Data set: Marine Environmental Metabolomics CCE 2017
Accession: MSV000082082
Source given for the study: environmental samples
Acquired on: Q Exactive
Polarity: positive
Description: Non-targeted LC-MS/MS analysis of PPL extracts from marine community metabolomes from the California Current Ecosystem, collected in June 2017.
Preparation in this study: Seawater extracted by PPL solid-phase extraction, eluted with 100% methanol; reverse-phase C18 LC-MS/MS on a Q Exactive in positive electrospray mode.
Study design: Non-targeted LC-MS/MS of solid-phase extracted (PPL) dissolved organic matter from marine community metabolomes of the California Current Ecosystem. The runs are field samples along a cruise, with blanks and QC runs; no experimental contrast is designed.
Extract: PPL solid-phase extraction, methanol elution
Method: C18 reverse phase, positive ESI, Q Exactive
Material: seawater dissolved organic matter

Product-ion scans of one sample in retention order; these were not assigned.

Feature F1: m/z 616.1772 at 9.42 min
498.1518 135
557.0791 17
557.1641 471
616.1774 999

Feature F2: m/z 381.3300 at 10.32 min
95.0157 7
113.0170 8
129.0479 124
131.0272 22
131.0859 5
145.0429 162
147.0222 19
347.2888 23
363.3191 67
365.2979 37
381.3300 999

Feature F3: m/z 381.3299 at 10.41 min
95.0156 7
113.0166 20
129.0478 128
131.0272 26
145.0429 205
147.0222 26
347.2885 23
363.3200 56
365.3000 36
381.3300 999

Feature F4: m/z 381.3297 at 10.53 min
95.0159 8
129.0479 137
131.0271 20
145.0428 170
147.0226 13
345.2746 6
347.2885 22
363.3195 71
365.2991 43
381.3300 999

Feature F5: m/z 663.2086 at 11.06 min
456.1944 53
457.2017 138
473.1953 50
483.1834 79
487.2152 87
501.1935 91
509.1612 125
515.2102 173
516.2153 835
517.1877 54
531.2001 249
532.2103 249
541.1890 216
542.1962 242
559.2016 169
576.2013 806
603.1921 175
663.2094 999

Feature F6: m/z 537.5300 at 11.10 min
281.2947 289
282.2788 999
299.3050 171
407.1815 41
409.2384 130
421.2029 76
435.2265 47
436.2245 59
437.2299 138
449.1955 100
465.2643 35
481.2604 95
509.2549 424
537.5280 49

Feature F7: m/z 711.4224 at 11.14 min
94.0388 60
107.0477 53
125.9104 46
134.0703 363
177.0883 465
192.1123 100
261.1458 219
273.1462 999
287.1237 58
302.1483 194
329.1718 52
339.1952 57
353.2100 232
381.2064 146
382.2121 314
396.2284 156
423.4325 47
482.7520 45

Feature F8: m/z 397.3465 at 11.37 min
81.0702 151
83.0855 100
95.0856 211
97.0649 910
97.1011 108
107.0855 85
109.0649 999
109.1012 151
121.1017 75
123.0806 80
123.1166 80
133.1012 88
135.1168 101
147.1169 157
159.1160 69
161.1324 147
313.2507 85
397.3441 630

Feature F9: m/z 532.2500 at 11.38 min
459.2571 42
461.1940 109
475.2111 145
476.2196 412
485.1946 75
486.2491 34
487.2486 86
489.2292 56
499.2128 370
504.2520 196
513.2281 38
514.2366 854
515.2446 97
517.2224 28
532.2458 999

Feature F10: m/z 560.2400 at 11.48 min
461.1974 85
475.2153 56
476.2206 399
485.1971 49
487.2468 70
499.2098 330
504.2532 162
514.2361 999
515.2456 89
532.2476 897

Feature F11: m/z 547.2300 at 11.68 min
460.2246 45
462.2062 41
463.2129 422
475.2097 646
487.2100 50
488.2196 84
491.2503 104
501.2269 98
503.2443 999
519.2394 884
547.2328 486

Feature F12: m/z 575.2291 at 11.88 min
140.9410 10
276.2811 9
455.2259 14
471.2147 102
484.1912 49
487.2136 16
497.1957 18
499.2125 229
515.2096 21
543.2041 17
547.2372 87
575.2287 999

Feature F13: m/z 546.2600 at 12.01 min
475.2129 631
489.2287 80
490.2364 329
503.2443 999
518.2686 55
546.2655 41

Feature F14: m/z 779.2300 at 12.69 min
91.0575 999
167.0547 302
223.0651 253
225.0430 186
285.0089 344
286.0095 200
287.0075 204
299.0610 440
300.0608 348
301.0588 360
355.0699 291
356.0711 386
357.0665 381
358.0692 165
359.0301 298
360.0294 245
361.0279 211
362.0284 174

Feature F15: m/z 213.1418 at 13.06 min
95.0160 15
113.0165 14
129.0479 206
131.0273 62
145.0429 341
147.0220 35
179.1000 67
195.0944 11
195.1313 207
197.1106 110
213.1420 999

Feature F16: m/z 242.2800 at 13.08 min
85.1014 998
90.9766 999
100.1119 211
125.1041 174

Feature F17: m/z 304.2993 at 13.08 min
80.0497 103
90.9767 999
236.9071 36
304.2995 492
